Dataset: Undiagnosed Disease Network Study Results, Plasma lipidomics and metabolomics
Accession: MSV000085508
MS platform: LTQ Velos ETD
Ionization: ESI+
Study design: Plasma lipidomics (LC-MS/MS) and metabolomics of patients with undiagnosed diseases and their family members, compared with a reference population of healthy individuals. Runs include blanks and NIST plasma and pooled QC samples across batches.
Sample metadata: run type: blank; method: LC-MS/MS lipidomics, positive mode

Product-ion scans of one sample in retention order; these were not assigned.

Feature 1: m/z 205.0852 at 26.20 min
m/z        intensity
104.1404   1396
105.1298   1484
135.1674   323
145.1913   284
148.9991   10000
163.1934   365
187.1999   415

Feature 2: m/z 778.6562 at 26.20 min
m/z        intensity
109.0998   919
131.9014   917
178.0452   860
189.2390   761
193.0169   1127
199.0601   826
209.0119   2259
221.0480   9512
225.0067   1192
225.2760   773
237.0428   10000
239.0580   6122
253.0379   5697
255.0546   1502
271.0483   1952
421.1266   755
452.3261   791
473.8995   902
478.0701   938
499.0663   754
507.4403   1055

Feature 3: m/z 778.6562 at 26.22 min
m/z        intensity
731.5146   609
743.5165   10000
760.5955   1070
761.5419   2040

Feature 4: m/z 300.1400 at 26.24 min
m/z        intensity
152.0839   2040
155.1912   1975
166.1479   289
168.1642   2954
175.0773   1316
200.0298   280
211.1104   2358
212.0917   1003
226.0078   1919
227.0775   1785
241.2781   2208
245.1956   1080
246.1353   823
251.2604   1102
254.2335   1995
256.1615   2296
265.0297   385
267.0590   839
271.9885   724
282.2621   10000
283.2040   8071
284.1731   511

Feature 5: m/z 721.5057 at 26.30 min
m/z        intensity
123.0418   1622
140.8603   570
164.9166   515
164.9216   499
196.2292   615
228.1277   606
236.0915   606
238.1320   627
265.1443   645
271.1136   746
340.2926   557
343.0554   3934
357.1458   1508
371.1648   803
385.1710   802
391.8481   703
455.3104   598
469.1953   8669
486.7375   618
595.3367   10000
605.3721   705
661.4261   996
698.8436   575

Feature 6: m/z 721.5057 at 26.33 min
m/z        intensity
359.1401   413
397.2339   286
425.1352   323
459.0917   393
469.1331   803
491.3219   335
531.5967   510
533.3688   345
573.4828   424
591.2862   420
595.2088   10000
596.2228   439
617.5390   271
633.6170   821
635.7474   321
636.4195   367
647.4136   472
660.7889   767
661.4376   2010
662.1727   303
663.3922   727
675.1663   639
677.4190   385
685.3309   494
686.3885   326
702.5214   995
703.4651   3250
704.3323   1912

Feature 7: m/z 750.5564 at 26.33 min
m/z        intensity
93.1169    9294
111.0983   7279
123.1164   6636
133.0396   7782
136.1038   7869
150.9199   7192
167.9231   8373
215.8871   7128
242.8955   8228
274.2899   7313
285.7382   7279
360.2366   7562
382.7780   8315
428.4123   7180
453.9957   8332
528.4672   7510
528.5191   6804
551.3276   10000

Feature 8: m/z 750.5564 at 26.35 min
m/z        intensity
335.1746   1042
430.3704   780
460.2234   865
477.2973   1081
479.3265   1016
493.4432   885
494.2725   930
507.2437   1346
520.2043   1309
534.2704   800
560.2230   1309
654.4078   960
657.4578   868
663.4803   3832
665.1989   2934
666.2418   784
687.5822   1870
690.3012   3884
691.4031   1886
692.4165   2624
703.5626   773
704.5936   1119
714.5964   1349
715.4554   10000
731.6069   2847
732.5389   9575
733.4936   9542
740.8149   1406

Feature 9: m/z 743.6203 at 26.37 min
m/z        intensity
123.0410   275
123.1172   390
164.9854   259
180.9805   378
193.0170   1748
196.9747   405
209.0117   3386
211.0274   828
221.0481   7500
225.0066   1788
227.0228   1672
235.0261   466
237.0430   10000
239.0586   5762
243.0174   1030
253.0379   4644
255.0540   1912
271.0482   2140
683.6766   210
685.4447   201

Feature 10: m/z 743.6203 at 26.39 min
m/z        intensity
208.9655   374
221.0907   720
225.0265   227
235.0399   443
237.0117   1501
252.9650   1012
461.2219   3679
473.3057   8174
477.2310   684
479.2358   1816
489.2296   3723
490.5601   287
491.2698   3538
507.2688   1672
655.7445   289
669.6990   269
683.4609   1213
685.6650   597
697.5862   218
701.4518   1282
708.5958   345
712.4029   243
713.4833   2448
724.5066   1349
725.5294   10000
726.2602   449
731.4551   1847
743.6281   5269

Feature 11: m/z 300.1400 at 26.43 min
m/z        intensity
83.0998    200
95.0948    1196
114.0053   752
119.1229   552
120.1150   833
124.0508   1640
138.0130   324
153.1044   686
155.0798   1180
184.1072   1996
186.1609   1636
200.1672   622
209.2292   638
213.2627   1085
222.1382   1983
239.1483   313
240.1296   1761
245.0205   1794
258.1516   2382
282.3421   10000
283.1821   7912

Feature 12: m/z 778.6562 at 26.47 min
m/z        intensity
507.4601   323
731.5055   573
742.6874   849
743.5517   10000
760.7762   1243
761.5549   1978

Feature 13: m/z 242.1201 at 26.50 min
m/z        intensity
75.1068    415
81.0836    387
98.0454    934
124.0648   701
125.0170   553
138.0953   323
140.0479   833
142.1617   1703
144.0268   325
150.9312   326
165.9212   468
168.1024   957
169.0123   2194
171.2213   456
171.9773   334
181.9473   10000
183.0631   2859
184.0509   510
186.1508   431
194.1759   337
195.2458   1361
197.2007   502
199.9979   1989
205.2353   795
206.0879   853
213.9612   1432
224.1183   6948
225.1681   4019

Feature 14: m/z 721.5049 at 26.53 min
m/z        intensity
109.1008   853
123.0416   2049
131.9214   1026
137.0560   980
169.8016   827
181.0833   1420
200.8798   1021
237.1344   757
324.1452   736
343.0547   2694
357.1487   1176
371.1646   2427
372.1708   1126
398.4308   858
411.9481   909
419.1261   809
422.6653   886
469.1960   7858
595.3370   10000
661.4390   1532
688.9615   828

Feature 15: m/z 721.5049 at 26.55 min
m/z        intensity
356.6598   512
365.1817   426
373.1502   463
387.1537   542
405.3080   531
417.1053   461
469.1412   1047
507.0334   424
515.1255   420
589.3645   577
591.3537   641
595.2378   10000
596.2049   726
602.6603   445
620.7723   472
632.4808   615
633.3954   527
636.1968   991
647.3000   636
661.2637   3942
663.2425   1053
664.3480   535
665.4202   505
685.6717   908
694.5869   470
702.6949   2233
703.5561   5003
704.4830   1952

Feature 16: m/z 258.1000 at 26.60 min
m/z        intensity
81.0122    276
98.0825    290
109.1456   479
130.0883   349
139.0518   603
158.1001   276
164.0841   413
170.0372   629
171.1994   266
175.0965   295
178.2106   280
184.9518   825
190.0056   267
194.1669   378
196.2462   570
197.2309   732
198.1660   1589
200.1203   386
212.1233   809
213.1501   903
214.1929   844
215.1978   1165
216.1818   525
217.0222   314
223.2287   671
229.9522   368
240.1738   7622
241.1525   10000

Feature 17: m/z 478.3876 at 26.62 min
m/z        intensity
123.1172   866
179.1350   616
241.1183   735
297.2430   1342
343.2686   1322
347.2264   1445
348.3245   957
349.2292   3245
357.1567   1142
391.3170   1449
403.2836   662
404.1153   1525
405.2928   1353
416.3860   635
417.3773   980
418.3487   1992
419.2587   2178
420.3351   1569
421.3408   1218
432.3481   628
436.3405   613
437.1788   789
442.3963   706
443.2198   2064
459.4586   715
460.3219   10000
461.2377   5840
462.4941   621

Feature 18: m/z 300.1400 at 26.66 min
m/z        intensity
96.0444    882
97.0927    1984
98.1377    298
109.1420   946
110.0112   1794
114.1149   374
121.1012   408
128.0956   942
140.0263   944
162.0172   355
167.1891   848
168.0853   471
175.1336   693
180.0301   5279
191.2340   916
200.2185   1846
202.0643   311
210.1346   833
222.2386   961
229.0219   481
236.1099   362
240.2116   1392
240.9081   8023
258.2012   2487
282.1062   9849
283.1795   10000
290.9478   475
295.1523   834

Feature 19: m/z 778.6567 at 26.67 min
m/z        intensity
138.9160   619
199.0218   623
209.0116   1988
221.0479   7493
225.0070   1274
227.0208   1195
237.0429   10000
239.0589   5926
243.0161   934
253.0381   4269
255.0520   1810
267.1101   791
271.0476   2430
507.4361   1199
544.7939   669
713.5683   703

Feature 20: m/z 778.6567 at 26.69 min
m/z        intensity
731.5816   624
743.5258   10000
760.7859   1068
761.5998   1919
762.7604   257

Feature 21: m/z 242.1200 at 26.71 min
m/z        intensity
108.0294   311
128.1388   318
138.0508   237
142.0477   1120
156.1583   522
164.1234   396
165.0939   367
169.1785   1344
169.9917   332
172.0246   623
177.1600   430
179.0728   315
180.1370   288
182.1346   6074
183.1531   1807
183.9118   544
197.0114   329
200.0712   2014
206.2087   1194
207.0893   467
214.2485   407
224.0543   10000
225.1777   2729

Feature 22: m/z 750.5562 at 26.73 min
m/z        intensity
186.1676   9232
269.0455   9993
308.0562   10000
448.2257   9005
617.6942   9159
647.0057   9781

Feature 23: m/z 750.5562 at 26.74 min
m/z        intensity
371.2143   972
373.4380   951
403.3592   1002
428.2284   1533
466.1595   962
479.4933   1602
494.4483   1028
506.4660   1083
607.5222   1527
619.3468   1100
662.4785   1054
663.6316   3061
665.3987   2191
672.1143   1076
673.5731   1949
687.6976   1303
690.4259   4812
692.5685   2379
706.5696   1328
714.9416   3472
715.6865   4158
716.4351   1246
720.3660   1021
723.7681   1430
731.6472   2035
732.6182   10000
733.5434   3751
736.6204   1540

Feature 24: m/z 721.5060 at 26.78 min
m/z        intensity
104.0267   1221
107.0177   1235
111.0022   1287
123.0416   3595
137.0569   2681
197.0793   3008
201.1835   1489
236.8275   1262
255.1192   2306
277.3268   1300
357.1508   2092
360.7855   1325
371.1628   3052
469.1961   7804
516.7460   1469
521.1137   1581
549.3128   2397
580.8781   1243
595.3349   10000
605.3623   1639
618.9506   1377
640.5999   1509
693.7670   1356

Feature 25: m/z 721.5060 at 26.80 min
m/z        intensity
377.1513   825
385.2649   901
387.1458   1157
405.2217   855
461.2108   1509
469.2296   1328
515.1854   996
517.1674   935
521.2807   1040
533.0084   1398
591.2532   1869
595.2892   10000
596.1210   839
636.2875   1516
643.6325   1351
647.2747   1003
660.7595   987
661.4476   5945
662.4900   1274
663.3099   1705
665.4440   1139
684.6874   927
685.5776   1459
686.4871   1014
694.5223   881
702.7783   4274
703.5690   7201
704.4506   4490

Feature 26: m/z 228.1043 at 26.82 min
m/z        intensity
74.0405    548
99.1255    859
100.0377   569
111.0176   398
123.1168   731
123.9788   757
136.0260   1564
140.0045   939
141.9469   865
153.1139   813
154.9517   930
164.1426   870
168.0720   3179
169.1887   4666
170.0589   4419
170.9340   526
175.0903   592
180.2276   875
182.1736   4346
185.1458   676
186.1177   2343
187.0261   1390
192.1746   5483
193.1856   989
194.1687   373
200.1523   964
210.1168   10000
211.0817   5947

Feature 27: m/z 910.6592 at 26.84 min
m/z        intensity
817.4760   5063
831.4833   4861
847.4025   6992
849.3679   4304
850.7882   4221
863.4226   10000
881.6782   3330
891.8159   7300
892.7644   8882
893.5651   3525

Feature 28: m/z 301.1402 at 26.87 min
m/z        intensity
125.0723   1793
130.9980   1983
141.0148   1545
150.0431   1361
153.1888   1486
162.1687   715
171.0371   1580
172.8289   829
189.0132   2348
196.0377   1831
197.0697   1561
202.1995   730
213.0113   2118
215.1136   829
225.1557   1753
227.1850   725
240.2735   6164
241.1420   818
245.2197   6547
255.1388   4614
258.7208   494
271.8865   819
283.1662   10000
284.1721   1051

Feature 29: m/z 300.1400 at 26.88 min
m/z        intensity
97.0702    221
100.0029   369
111.0770   663
112.0115   1140
114.0859   630
123.0868   238
136.1418   585
152.0312   1220
159.9922   720
170.1439   280
180.1609   827
194.1401   256
200.1058   824
204.0764   420
205.1082   418
211.8537   1677
220.2453   229
221.2527   499
228.0696   1285
240.0736   468
245.1564   381
246.1742   464
255.1109   1840
256.1676   214
258.0562   659
265.2285   227
282.1608   5449
283.1751   10000

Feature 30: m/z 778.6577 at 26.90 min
m/z        intensity
116.8536   665
198.1470   678
209.0108   1928
210.9788   786
221.0481   7735
225.0056   1688
227.0229   1048
237.0430   10000
239.0585   6257
253.0379   5821
255.0524   1706
263.2263   732
271.0481   1708
289.2907   838
373.1232   872
382.8349   635
411.9749   772
463.4196   793
647.7437   721
658.9316   782
664.4083   683

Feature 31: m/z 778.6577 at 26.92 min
m/z        intensity
731.4222   673
743.4680   10000
760.5436   1118
761.5184   2174

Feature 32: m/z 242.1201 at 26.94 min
m/z        intensity
87.0262    279
94.9842    333
97.0515    346
98.1032    1355
105.9337   233
107.0662   393
109.1316   419
114.0416   1293
123.0337   1426
127.0691   629
154.1337   739
156.0411   951
162.1385   302
162.8258   315
164.0876   535
169.0980   3367
182.0143   10000
182.9955   4150
184.0933   1674
185.9555   363
196.2423   2220
200.2161   5459
205.9166   1378
207.1571   1052
214.0700   1239
223.2144   840
224.1797   9746
225.2663   4607

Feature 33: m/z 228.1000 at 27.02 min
m/z        intensity
98.0761    719
100.1017   451
115.0506   558
127.0245   895
128.1394   1039
133.0242   443
140.0812   1404
142.1306   1987
150.1400   1071
156.1006   994
158.1588   1499
167.0272   502
168.0905   5576
169.0723   1531
170.1180   9014
171.0872   671
172.1447   674
175.0918   1627
181.0388   1671
182.1987   1584
183.1162   410
186.1068   2159
187.0094   3206
193.1007   2856
194.1019   955
200.2003   1040
210.1858   9189
211.2240   10000

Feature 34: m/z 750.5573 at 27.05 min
m/z        intensity
97.0650    8107
117.9081   10000
435.7970   9867
609.8766   7936
626.2476   9270

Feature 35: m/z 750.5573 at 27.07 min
m/z        intensity
450.5228   1010
579.3431   1034
606.4985   966
610.3597   722
620.3851   1344
636.4887   869
646.3975   707
654.3992   736
660.6089   965
662.5209   956
663.5717   1437
665.4415   2424
666.4456   852
685.3210   1029
687.3570   1668
688.4647   1351
690.5016   3968
691.6143   1731
692.4152   3111
693.6155   918
704.7134   983
706.3736   2001
714.6240   2450
715.5530   2966
731.7106   1619
732.6758   10000
733.5520   2809
741.8895   1268

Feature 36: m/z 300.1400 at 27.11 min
m/z        intensity
97.9967    731
112.1383   1202
137.0052   623
139.1115   296
143.9595   1854
154.1154   1833
185.0298   2321
198.1166   794
209.2561   524
212.0530   365
214.0966   1215
236.1681   905
237.0995   638
240.0701   1859
241.1502   3105
242.0596   1752
254.1378   2197
258.2751   674
264.9319   873
268.0850   956
272.2893   1731
282.2666   4258
283.1216   10000

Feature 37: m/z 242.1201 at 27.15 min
m/z        intensity
84.1204    830
98.0316    2277
108.0333   315
113.0484   745
123.1404   776
126.1420   303
128.0425   1153
153.1685   598
156.2017   491
158.0260   424
168.1862   884
169.0343   1716
172.0029   268
179.0762   270
181.9662   9087
182.9879   2156
184.1059   1444
188.1575   392
196.1834   1370
198.2176   1283
199.1296   445
200.1572   1245
201.0077   797
205.1883   928
207.2378   842
214.1818   861
224.0467   10000
225.1678   4263

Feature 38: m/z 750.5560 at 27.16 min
m/z        intensity
93.8603    6753
153.9684   6489
155.9501   6607
184.8448   6030
217.8123   7087
239.8563   7265
274.3123   6046
358.1540   8366
445.5209   6650
509.7367   10000
611.4332   5933
674.5891   7136
740.9915   7713

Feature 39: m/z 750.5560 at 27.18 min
m/z        intensity
255.0336   733
356.1569   814
357.1978   790
473.8453   746
560.5857   902
587.6541   731
589.4332   735
606.1017   1262
607.2937   1201
618.4183   760
620.3151   1651
629.5396   882
637.6108   712
662.4471   1315
663.4992   3151
664.8087   2035
665.4795   2091
674.5332   1326
686.9233   1024
690.6114   2696
692.1458   3061
693.0876   1136
706.5399   754
714.6095   1815
715.5715   2586
732.4565   10000
733.5832   4765
741.6798   2091

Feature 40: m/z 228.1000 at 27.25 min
m/z        intensity
97.0857    270
100.0553   469
112.0244   629
116.0890   286
123.0393   1510
126.0443   1711
137.8353   393
151.1325   620
154.0336   410
155.0976   505
155.9964   291
166.1693   1348
167.0939   715
168.1090   3000
169.0089   3765
169.9589   5591
172.0682   618
175.0314   318
182.0889   4500
186.1305   2253
187.2033   1343
192.1036   3857
193.1471   1279
195.8367   276
210.0916   10000
211.0642   8921
211.8225   800
223.9420   361

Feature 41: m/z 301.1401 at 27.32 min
m/z        intensity
109.0631   1107
112.1140   522
114.0158   905
115.1422   2419
124.1679   1417
140.0325   1650
153.9063   1490
154.8959   379
163.1687   1044
170.9310   4913
173.1024   343
177.0827   450
185.1298   1776
203.1724   837
211.1589   581
240.1700   10000
242.1676   1645
243.0301   1399
245.1241   6971
246.0331   1804
255.3179   2033
257.1131   666
266.1385   1771
283.2262   9809
284.2979   951

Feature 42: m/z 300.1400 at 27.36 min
m/z        intensity
115.0601   369
127.9548   720
130.0896   411
140.0905   442
156.1304   815
168.1678   1526
169.0839   250
175.9104   226
196.0284   1313
199.7607   1597
209.1058   383
211.1623   1157
211.7975   909
216.2093   444
225.1438   497
239.2170   722
240.0636   3511
245.2304   859
256.2060   415
264.1941   338
266.2508   688
282.0871   3872
283.2260   10000

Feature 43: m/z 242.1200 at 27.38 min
m/z        intensity
85.0004    433
98.1044    2363
108.1151   329
112.1445   630
113.0572   501
123.0925   332
124.0187   887
128.1263   452
142.1661   657
144.0171   367
149.1185   453
156.2009   553
167.1630   600
168.1152   582
169.1002   3369
178.1521   414
182.1390   10000
182.9966   4236
196.1700   3030
199.0438   853
199.9387   2428
205.2520   363
206.1989   774
208.1864   349
214.1551   763
223.0243   460
224.1423   8462
225.2335   3408

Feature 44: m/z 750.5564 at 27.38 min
m/z        intensity
107.0864   7935
319.9041   9223
345.3777   8020
441.4775   8034
585.0199   7856
636.5279   10000
662.3890   8867

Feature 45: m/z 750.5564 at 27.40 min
m/z        intensity
335.2422   1126
410.3101   1188
505.9882   1237
507.4836   1136
594.4107   1642
603.6381   1310
614.2406   1602
618.4568   1323
620.4284   1074
632.2963   1423
656.4999   1161
659.8641   1111
662.7686   1317
663.5734   3941
664.7183   1603
665.5211   2039
687.6603   2970
690.0036   1578
690.7012   3969
691.4969   1773
692.5549   2390
700.2596   1204
714.5475   1248
715.6832   3784
731.6468   2302
732.6495   10000
733.6641   6214
741.8971   1712

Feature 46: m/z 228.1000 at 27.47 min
m/z        intensity
71.0170    223
83.1186    287
88.0680    404
103.9973   317
108.0887   255
112.0161   333
114.1132   809
127.1021   221
128.1391   508
129.0996   434
137.1785   582
146.1599   547
147.9986   278
156.1208   365
165.1482   1597
167.9765   2496
169.0819   2959
170.1085   5410
174.1433   371
181.2339   467
182.1994   2070
186.2130   2213
187.0760   2455
192.1386   5566
199.9552   796
210.0013   10000
211.2640   6733
211.9363   297

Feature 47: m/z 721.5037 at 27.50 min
m/z        intensity
123.0417   6391
137.0570   3567
138.1565   1962
164.9680   2221
181.0847   2927
195.1021   2632
197.0788   5170
240.7453   2171
254.1621   2144
255.1200   4907
269.1317   2876
281.1070   2221
282.2112   2210
295.1530   2956
371.1653   3970
385.1874   2416
406.8159   1933
453.5090   1972
469.1941   5498
549.3267   2590
595.3394   10000
605.3942   4502
635.2759   2512
647.0733   2490
661.4622   2762
685.7411   2486

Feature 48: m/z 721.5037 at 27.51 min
m/z        intensity
297.1163   1017
311.1627   884
373.1602   1089
469.2380   1573
477.2310   1322
505.4083   1093
531.1940   1183
533.4067   995
549.2971   1551
590.9008   1285
595.3560   9137
596.3315   1046
605.1019   1013
633.1251   1935
636.3383   1539
647.2585   1421
657.4716   907
660.6301   2544
661.4035   6645
663.4473   2047
674.5294   892
675.6081   1227
685.5748   2030
686.6196   1223
687.3398   1352
702.7703   3979
703.5959   10000
704.5880   4938

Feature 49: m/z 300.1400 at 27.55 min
m/z        intensity
86.1117    347
114.0786   2367
120.9490   455
126.0210   525
128.1017   396
150.1867   2154
153.0405   569
162.1301   1249
165.1328   2132
199.0406   1172
201.8433   738
210.1631   1477
211.1111   2012
212.2015   2370
213.2268   693
226.2645   1886
229.2617   1086
241.0817   2398
244.0867   581
245.2146   1056
266.0120   1916
282.1441   8950
283.2725   10000

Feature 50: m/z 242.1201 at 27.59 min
m/z        intensity
97.9237    1234
106.0818   313
110.0583   409
114.1271   648
121.0740   694
126.0228   259
127.1388   969
128.0224   348
130.1119   292
142.0787   419
154.1139   1298
169.0346   2520
170.0410   943
178.1114   1238
182.0016   9956
182.9351   621
184.0831   1403
185.0727   525
194.8318   1321
196.0363   1844
197.2302   699
200.2574   1471
206.0789   1580
207.0162   306
214.0662   685
223.2823   2678
224.1951   10000
225.1200   3401

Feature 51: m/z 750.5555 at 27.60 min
m/z        intensity
98.0174    692
98.0228    554
182.2147   784
293.2066   662
294.8041   704
345.1746   630
368.3847   1157
465.4728   787
582.5398   746
621.5602   757
661.6368   796
697.8780   730
732.7598   10000
